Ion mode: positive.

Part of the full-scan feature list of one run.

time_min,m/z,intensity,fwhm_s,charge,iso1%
0.33,802.803,4.6e4,1,-,-
0.33,786.827,4.0e4,1,-,-
0.33,190.910,4.0e4,2,-,-
0.33,566.889,3.9e4,1,-,-
0.33,498.901,3.8e4,1,-,-
0.33,358.999,3.7e4,2,-,-
0.33,216.011,3.7e4,2,-,-
0.33,200.039,3.5e4,2,1,7
0.33,854.814,3.2e4,2,-,-
0.33,106.948,3.1e4,2,-,-
0.34,235.056,1.2e5,1,-,-
0.34,219.080,7.8e4,2,1,7
0.34,478.836,6.7e4,1,-,-
0.35,296.062,7.1e4,1,-,-
0.35,280.092,4.3e4,1,-,-
0.35,164.928,3.3e4,2,-,-
0.35,104.106,1.3e6,2,1,4
0.35,175.117,6.5e5,2,1,6
0.35,203.051,4.6e5,2,1,5
0.35,169.983,4.7e4,2,-,-
0.35,193.116,4.2e4,1,-,-
0.35,206.052,3.8e4,1,-,-
0.36,184.071,2.9e5,1,-,-
0.36,130.048,1.7e5,2,1,5
0.36,258.107,1.2e5,1,-,-
0.36,162.110,7.7e5,2,1,5
0.36,219.047,3.3e5,2,-,-
0.36,148.058,5.7e4,2,1,5
0.36,241.029,4.8e4,3,-,-
0.37,98.983,3.3e5,2,-,-
0.37,118.085,4.7e5,2,1,4
0.37,112.997,1.1e5,2,-,-
0.37,214.087,3.6e4,2,-,-
0.38,132.074,1.6e6,2,1,4
0.38,146.115,9.2e4,1,-,-
0.38,90.053,8.1e4,2,1,3
0.38,332.096,4.1e4,2,1,11
0.38,134.116,1.4e5,2,1,6
0.38,116.069,8.4e4,1,1,5
0.39,144.101,9.6e5,1,1,5
